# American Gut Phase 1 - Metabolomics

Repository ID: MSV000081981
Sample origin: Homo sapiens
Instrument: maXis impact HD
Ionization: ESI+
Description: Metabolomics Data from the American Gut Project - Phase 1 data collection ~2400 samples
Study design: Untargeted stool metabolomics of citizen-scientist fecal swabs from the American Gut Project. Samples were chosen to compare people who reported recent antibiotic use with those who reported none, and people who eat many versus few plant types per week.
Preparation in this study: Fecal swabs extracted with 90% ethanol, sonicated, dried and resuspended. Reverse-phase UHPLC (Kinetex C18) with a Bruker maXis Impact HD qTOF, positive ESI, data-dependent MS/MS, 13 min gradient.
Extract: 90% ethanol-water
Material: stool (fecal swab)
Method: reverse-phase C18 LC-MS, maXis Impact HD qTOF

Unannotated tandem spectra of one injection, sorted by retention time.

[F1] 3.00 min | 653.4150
653.414  999
635.385  915
133.084  602
89.059  550
636.393  334
177.112  249
637.389  92
221.139  76
134.087  49
327.199  39
131.071  33
90.064  31
397.238  26
178.115  26
219.123  26
503.299  26
547.337  25
309.189  24
591.368  24
638.398  22
353.213  22
265.163  21
635.278  20
87.043  19
135.100  19
529.338  19
651.394  19
353.109  18

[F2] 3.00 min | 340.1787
340.180  999
144.077  30
89.059  28
166.094  21
330.185  18
133.083  18
337.663  18
135.104  15
197.085  12
261.184  12
260.888  11
325.890  11
180.112  11
257.067  10
188.089  10
227.051  10
177.038  10
223.159  9
279.089  9
308.383  9
131.070  8
205.097  8
301.111  8
309.195  8
312.062  8
329.686  8

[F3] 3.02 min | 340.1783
340.178  999
133.085  27
179.082  25
337.666  25
111.039  23
218.116  23
308.677  21
161.017  20
144.074  20
325.240  20
90.063  19
311.078  18
126.087  17
162.921  16
189.108  16
212.877  16
322.191  16
315.663  16
167.792  15
202.958  14
228.909  14
282.076  14
298.864  14
322.904  14
338.184  14
89.061  13
211.108  13
250.065  13
270.099  12
305.862  12
320.360  12

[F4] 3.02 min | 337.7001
166.088  999
329.188  766
89.058  582
329.699  582
133.082  540
188.097  534
210.115  328
221.136  315
151.072  280
89.024  253
336.165  253
203.037  246
144.078  239
183.078  239
271.132  239
299.999  239
185.036  233
214.070  233
315.129  226
144.043  219
287.126  219
161.062  212
315.165  212
164.070  185
177.113  185
186.006  185
266.115  185
222.121  171
231.054  171
253.048  171

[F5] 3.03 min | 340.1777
340.178  999
329.676  100
210.106  73
164.067  63
320.076  57
133.066  49
330.188  47
223.098  46
167.061  43
268.911  40
85.084  39
197.094  39
338.135  37
189.107  36
147.110  34
167.021  34
195.005  34
240.965  34
152.054  33
213.104  33
246.905  33
166.084  29
169.941  29
314.124  27
211.109  26
144.070  23
320.900  23

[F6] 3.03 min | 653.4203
635.386  999
653.413  947
133.085  903
89.060  679
636.390  468
177.110  301
131.068  248
441.268  136
221.143  127
591.358  105
87.045  99
264.129  83
535.166  83
651.377  77
290.925  75
309.197  75
642.029  75
259.126  72
284.688  72
650.383  72
651.268  70
474.249  68
637.388  68
303.157  64
471.266  64
475.769  64
596.919  64
371.103  61
395.188  61
591.979  61
608.244  61
267.169  59
295.172  57
353.113  57
415.260  57
463.046  57

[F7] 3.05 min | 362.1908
362.191  999
89.058  73
188.104  39
90.061  31
133.085  31
242.864  29
192.097  23
175.094  22
220.151  21
337.663  21
124.079  21
259.087  21
300.091  20
352.201  20
360.686  18
181.038  17
347.159  17
359.690  17
227.170  16
338.936  16
201.063  15
283.171  15
166.091  15
251.156  15
252.090  15
254.150  15
174.082  14
325.878  14
342.132  14
343.172  14

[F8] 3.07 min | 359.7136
89.059  999
351.201  422
166.090  312
188.101  306
144.078  269
177.111  246
133.084  228
210.118  138
315.154  96
262.128  95
227.117  92
254.145  81
166.061  77
207.057  77
340.203  69
276.152  63
251.077  60
277.091  59
240.167  54
248.144  50
140.072  47
155.098  47
306.129  47
122.065  46
174.069  46
256.248  46
196.074  45
80.056  43
101.005  43
108.075  43
242.154  42
351.695  42
358.164  42
175.097  41
189.165  41

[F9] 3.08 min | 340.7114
133.086  999
89.059  966
124.080  347
177.113  224
155.100  214
102.068  129
111.073  120
199.123  111
178.117  103
146.090  98
243.150  98
126.100  75
80.052  65
339.124  61
131.070  54
151.093  49
168.106  48
166.097  46
283.168  46
251.055  45
156.097  43
167.123  43
125.019  42
155.072  42
199.086  42
249.065  40
284.202  39
312.129  39
304.185  38
331.128  38
219.124  36
306.687  36
310.150  35
221.141  33
135.104  32
338.114  32

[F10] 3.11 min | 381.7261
89.059  999
133.083  658
188.104  516
373.216  504
166.092  460
210.119  373
232.129  341
362.227  285
251.079  178
276.156  178
268.141  174
265.161  170
288.045  170
362.729  170
359.182  167
311.029  151
313.136  147
217.102  139
255.139  135
192.104  123
373.716  123
124.078  119
263.080  119
289.170  119
316.991  119
189.874  111
337.158  111
145.016  107
231.032  107
261.114  107
279.124  107

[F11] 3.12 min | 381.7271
133.084  999
89.059  987
188.102  613
210.115  607
373.208  469
166.091  462
144.073  304
373.707  268
254.143  256
362.229  163
177.109  151
251.085  142
345.138  120
134.089  97
221.136  97
124.081  95
193.937  95
178.037  89
321.125  89
223.149  87
261.131  87
371.733  85
199.132  80
240.024  76
362.713  76
283.166  72
90.065  68
197.082  68
351.232  68
163.029  66
331.231  66

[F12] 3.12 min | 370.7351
89.060  999
177.110  836
133.085  689
124.081  251
265.165  195
221.136  193
87.041  165
243.153  125
208.981  120
283.177  111
198.214  109
362.219  109
309.151  104
369.182  102
217.131  97
342.015  91
144.074  86
363.256  84
161.136  82
181.070  82
116.963  79
166.087  77
178.087  77
91.073  72
311.181  72
362.156  72
213.068  68
227.091  68
309.196  68
341.232  68

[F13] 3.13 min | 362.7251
133.085  999
89.058  924
177.111  573
221.135  360
155.102  313
146.093  196
164.107  179
111.071  157
80.054  147
199.127  145
102.064  135
178.116  119
87.045  116
124.077  116
90.062  76
131.065  67
361.224  65
173.066  58
134.090  55
215.125  55
361.174  53
203.111  52
185.071  50
284.167  49
160.098  47
175.093  47
243.149  47
134.073  43
152.096  41
318.213  41
142.092  40
190.120  40
319.181  40
207.071  38
339.121  38

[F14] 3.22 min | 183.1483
156.137  999
183.146  871
159.970  174
97.969  79
141.956  55
149.015  50
113.963  44
157.143  43
100.077  40
105.966  40
97.057  39
157.116  36
166.130  36
177.980  36
149.984  34
115.976  33
161.099  29
156.107  25
85.061  23

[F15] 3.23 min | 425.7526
417.237  999
89.060  882
417.746  498
221.138  476
144.077  424
188.102  373
133.085  344
276.150  337
166.087  329
406.246  329
415.263  315
177.112  282
232.129  245
418.747  230
155.098  216
210.112  205
415.237  183
407.262  168
385.037  157
406.285  157
406.749  157
277.093  154
252.168  143
203.078  128
414.765  128
101.865  124
145.020  124
163.024  121
261.131  117

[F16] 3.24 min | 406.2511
89.058  999
133.087  725
155.097  339
124.081  303
177.113  271
199.125  214
102.066  176
80.947  108
80.053  103
103.065  97
243.155  97
75.031  92
188.103  87
395.228  84
403.834  84
156.100  81
283.087  76
168.109  70
91.063  68
109.104  68
126.080  65
214.114  65
221.139  65
375.996  65
229.921  62
331.044  62
358.938  62
291.156  60
325.142  60
325.076  54
365.152  54
175.098  51
180.098  51
207.047  51
384.999  51
247.117  49

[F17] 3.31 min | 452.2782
133.085  999
450.244  866
177.111  554
89.058  531
102.068  219
450.739  212
199.125  206
164.104  199
87.045  156
168.111  153
258.111  129
233.128  123
362.291  123
391.181  120
232.128  116
361.143  113
239.098  110
300.080  110
425.033  110
137.059  106
146.093  106
80.053  103
355.307  103
130.144  96
221.136  96
370.171  96
147.071  93
217.105  93
243.133  93
267.117  90
297.097  90
323.087  90
339.090  90
450.302  90
91.073  86
217.154  83

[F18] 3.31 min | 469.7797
89.060  999
461.268  804
188.102  707
210.115  667
177.112  610
461.773  500
221.142  482
133.084  469
450.277  367
276.158  358
232.129  345
166.090  270
254.147  247
265.157  243
219.078  230
178.115  203
240.110  190
459.289  168
387.819  163
320.184  159
80.054  155
317.703  155
461.900  155
277.098  150
370.033  150
468.222  150
126.079  146
253.169  146
267.974  146
458.458  146
142.077  141
261.097  141
463.145  141
222.135  137
451.264  137

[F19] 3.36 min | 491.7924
89.059  999
483.280  872
483.787  537
232.131  508
133.086  384
144.077  384
254.134  266
221.139  248
298.173  225
210.117  219
480.802  219
166.093  214
188.101  211
177.113  196
481.303  191
175.094  159
265.163  156
374.088  139
155.101  136
243.151  136
490.239  136
276.065  133
80.055  124
276.152  118
134.090  115
189.106  113
231.070  110
380.359  110
469.246  107
489.216  107
338.686  98
375.210  98
446.992  98
479.274  98
200.069  95

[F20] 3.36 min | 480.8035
89.060  999
133.087  770
177.111  694
188.104  471
166.090  451
221.138  292
107.071  266
232.136  232
479.248  216
131.069  199
472.287  173
237.071  163
144.078  149
433.410  136
169.078  120
319.115  113
208.141  110
332.139  110
102.071  106
199.123  106
317.704  103
135.097  100
210.113  100
240.109  100
433.280  100
260.947  93
186.927  90
436.024  90
177.054  86
124.080  83
150.051  83
393.052  80
431.954  80
479.302  80
134.087  76
209.137  76

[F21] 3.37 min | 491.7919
89.060  999
483.279  838
483.786  548
221.139  443
133.085  423
188.098  338
210.120  330
276.153  310
481.297  290
175.098  282
166.092  274
472.782  238
298.161  226
177.113  222
232.142  165
243.162  161
275.152  161
490.213  153
295.690  145
199.118  141
418.213  141
87.047  137
261.130  137
265.159  137
282.947  137
480.666  137
485.293  137
89.043  133
133.032  133
288.143  129
426.799  129
464.255  129
470.086  129
144.078  125
371.703  125
461.786  125

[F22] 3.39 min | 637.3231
637.322  999
344.172  722
343.164  510
345.175  158
469.251  117
512.236  99
210.116  88
346.181  83
470.267  77
229.085  75
362.161  73
271.144  67
357.278  60
460.712  59
635.329  57
206.117  55
401.205  55
602.024  55
180.096  54
294.820  54
622.030  54
427.157  52
602.872  52
635.195  52
171.118  51
177.112  51
633.865  51
458.169  49
515.758  47
390.205  46
526.620  46
584.034  46
301.150  44
633.829  44
468.508  42
519.979  42

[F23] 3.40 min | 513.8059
133.084  999
89.058  796
494.306  671
210.116  468
502.816  450
177.112  446
254.140  424
505.290  424
495.286  402
505.799  398
276.156  265
396.329  265
166.090  225
232.128  203
221.137  188
503.274  181
503.314  169
282.180  147
450.771  147
503.813  144
230.159  140
415.341  140
199.127  136
241.136  136
482.299  136
151.029  133
155.096  133
318.217  129
414.341  129
493.921  129
177.059  125
405.768  125
512.248  122

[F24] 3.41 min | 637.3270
344.172  999
637.327  870
343.161  408
512.229  104
193.118  99
635.296  91
273.153  81
285.159  81
284.147  77
323.670  72
294.088  68
222.129  66
470.242  66
344.128  64
410.250  64
274.138  62
357.260  62
602.016  62
225.141  60
468.264  60
183.115  54
493.169  54
612.006  54
345.175  52
180.100  50
255.104  50
287.002  50
615.871  50
129.066  48
197.127  48
329.093  48
166.914  46
334.115  46
346.180  46
384.902  46
393.122  46

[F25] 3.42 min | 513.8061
494.293  999
505.296  960
89.059  841
495.291  634
133.085  596
144.077  565
232.130  434
396.317  369
503.320  357
188.104  311
414.327  300
87.043  269
512.194  258
177.106  246
254.148  227
262.133  211
298.169  204
480.100  196
415.341  188
221.148  184
414.187  184
494.039  177
210.116  173
503.245  173
276.157  158
511.830  158
140.063  154
124.079  150
311.159  142
423.337  142
505.810  138
234.047  135
439.295  135
458.779  135
503.811  135
448.219  131

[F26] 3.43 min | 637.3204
637.325  999
344.174  989
343.167  494
469.261  310
345.178  249
271.144  157
285.154  129
227.161  108
180.111  94
219.060  84
635.204  82
181.108  78
547.058  76
503.922  67
186.980  61
297.104  61
468.257  61
546.075  61
139.076  59
229.141  59
428.889  59
344.110  57
363.028  57
386.033  57
607.086  57
299.175  55
437.944  55
590.511  55
297.159  53
404.136  53
481.130  53
512.247  53
299.136  49
429.923  49
585.139  49
617.214  49

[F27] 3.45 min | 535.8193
133.084  999
232.127  659
166.094  596
527.808  544
535.812  460
89.060  361
210.116  356
188.105  303
177.109  288
527.305  282
276.157  272
221.141  267
298.042  261
117.094  241
377.137  230
527.958  220
114.057  209
290.149  209
263.152  194
516.290  183
517.285  183
528.318  183
357.121  178
208.140  173
265.165  167
525.335  167
379.144  162
483.786  157
135.090  152
153.084  152
516.816  152
528.271  152

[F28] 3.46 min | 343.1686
343.171  999
327.166  152
254.078  116
301.096  113
210.957  104
127.099  97
202.081  94
125.079  91
234.113  91
184.077  85
194.964  85
315.055  79
259.057  76
339.089  73
230.081  67
272.996  67
172.092  61
306.116  58
266.072  55
203.022  52
238.054  52
267.117  52
269.128  52

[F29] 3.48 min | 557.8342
557.832  999
89.058  844
133.085  649
549.319  462
166.090  362
265.160  300
549.829  290
555.352  250
221.141  247
538.829  240
550.323  237
546.841  235
254.141  230
210.117  215
232.131  205
177.113  180
555.876  167
556.285  132
547.344  122
353.229  112
199.124  102
493.171  102
121.110  95
397.251  95
276.153  92
256.127  90
283.168  90
255.144  87
243.147  85
286.127  85
477.654  85
518.152  85
522.239  82
539.303  82
124.081  80
339.719  80

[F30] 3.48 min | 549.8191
89.059  999
133.085  517
210.115  332
188.101  177
199.121  166
546.838  161
221.136  153
265.175  153
166.091  139
87.045  126
124.083  121
254.141  107
538.632  96
129.086  94
505.218  94
547.360  91
118.069  86
167.088  86
541.794  86
546.796  86
155.102  83
206.066  83
321.867  83
393.211  83
153.941  80
233.134  78
243.155  78
547.336  78
358.174  75
439.240  75
117.088  72
176.035  72
258.161  72
318.223  70

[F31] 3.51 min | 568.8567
89.059  999
133.085  650
567.302  398
144.075  333
177.111  281
188.100  242
283.174  210
87.046  188
210.111  158
221.148  139
253.124  133
102.067  120
383.122  116
442.111  116
267.169  113
428.009  113
152.934  110
342.691  110
425.676  110
535.239  110
566.309  110
117.090  107
180.111  107
253.214  107
180.070  103
276.150  103
277.155  103
337.165  100
167.108  97
134.088  94
222.134  94
450.483  94
213.032  91
243.154  91
558.314  91
218.952  87

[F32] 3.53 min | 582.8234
582.822  999
571.326  543
89.059  514
580.345  514
177.112  491
133.084  428
254.146  283
579.317  277
579.834  260
299.180  231
293.183  219
276.115  214
145.081  208
229.152  208
410.999  208
492.214  208
193.050  202
269.088  196
395.011  196
580.850  196
149.095  191
342.203  179
237.079  173
580.230  173
210.124  167
232.131  167
522.688  167
364.902  162
566.703  156
581.304  156
564.255  150

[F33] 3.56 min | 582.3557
133.085  999
89.059  802
177.116  489
221.136  364
265.166  313
155.102  187
331.998  177
87.041  156
579.867  153
346.123  150
580.355  150
320.177  143
177.093  139
199.123  119
175.096  112
523.250  112
489.202  109
188.096  105
309.684  105
325.134  105
134.089  102
253.069  99
481.256  99
501.253  99
566.203  99
419.154  95
432.275  95
564.158  95
580.851  95
153.093  92
292.100  92
168.100  88
213.042  88
374.084  88
305.117  85
328.110  85

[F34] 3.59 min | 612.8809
611.342  999
468.252  755
133.087  583
593.338  522
89.059  501
301.154  244
469.261  244
269.134  223
343.163  206
95.051  203
230.159  179
80.057  155
231.140  155
117.095  148
275.104  144
155.101  141
232.093  141
295.696  137
487.461  134
124.078  130
199.125  130
344.174  127
304.021  120
612.885  120
335.178  117
180.106  113
286.166  113
462.140  103
166.086  100
378.987  100
437.253  100
575.398  100
585.301  100
235.113  96
329.153  96
451.238  96

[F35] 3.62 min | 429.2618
215.127  999
133.088  892
429.261  892
166.044  749
411.250  660
151.095  624
192.042  624
405.013  624
249.181  571
284.190  553
292.814  535
352.109  535
151.074  518
271.129  518
377.159  518
271.200  482
163.068  464
227.148  464
313.218  464
427.185  464
218.164  446
230.932  446
426.038  446
427.239  446
129.102  428
407.458  428
85.066  410
323.202  392
205.120  375
259.154  375
405.144  375
83.084  357
177.110  357
190.093  357
294.054  357
302.880  357

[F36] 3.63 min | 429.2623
133.086  999
392.237  622
274.722  581
320.185  571
429.259  520
89.058  500
177.110  500
215.126  428
276.115  428
180.101  418
411.270  418
427.203  408
257.170  398
326.141  387
212.110  357
369.216  357
228.110  347
148.078  336
188.103  336
188.068  306
201.056  306
216.129  306
235.111  306
291.169  306
352.239  306
191.149  296
207.129  296
277.019  285
310.701  285
303.137  275
367.121  275
371.711  275
375.880  255
95.088  245
156.086  245
168.106  245

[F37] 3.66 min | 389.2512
389.249  999
257.078  160
387.237  143
160.124  97
245.103  93
256.161  80
265.117  80
313.065  74
253.128  71
369.138  69
355.248  67
206.099  65
106.048  63
360.001  63
121.095  61
259.159  58
273.180  56
372.252  56
315.196  54
338.998  54
365.239  54
382.960  54
181.051  52
241.121  52
321.160  52
336.231  52
197.984  50
208.095  50
202.089  45
327.104  43
115.961  41
194.968  41
283.922  41
372.147  41
187.963  39
347.192  39

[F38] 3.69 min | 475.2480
475.252  999
232.131  96
383.121  82
218.131  76
216.104  74
310.849  72
89.061  69
176.121  69
250.200  69
236.749  65
251.076  65
338.065  65
344.174  65
386.222  65
180.105  63
451.194  61
130.047  59
246.143  59
299.047  59
393.201  59
425.214  59
473.265  59
133.086  57
260.089  57
263.053  55
287.148  55
123.041  53
239.189  51
417.262  51
202.137  49
319.201  49
402.097  49
215.122  47
469.754  47
471.257  47
309.953  45

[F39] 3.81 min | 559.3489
215.126  999
541.325  387
523.305  356
133.087  314
259.153  300
542.318  135
345.149  132
303.171  126
125.094  121
201.118  121
220.810  112
465.130  112
197.109  109
304.197  109
186.115  104
216.128  101
389.153  101
557.641  101
525.319  98
107.044  95
261.167  93
359.073  93
499.759  93
149.000  90
179.106  90
300.080  87
188.104  84
556.201  84
155.096  81
229.075  81
557.309  79
367.159  76
463.258  76
517.290  76
551.307  76
120.067  73

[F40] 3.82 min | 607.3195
303.169  999
180.102  587
301.154  445
133.087  205
317.145  166
305.177  138
302.150  133
243.146  119
213.163  113
231.119  105
513.307  105
603.817  105
134.088  100
456.057  100
350.129  97
486.203  97
210.117  94
392.236  94
147.053  91
575.540  91
89.058  89
347.027  89
185.110  86
605.322  86
187.124  83
365.116  83
603.122  80
124.079  75
216.132  75
254.140  75
285.062  75
543.547  75
557.504  75
313.107  72
352.991  72
117.087  69
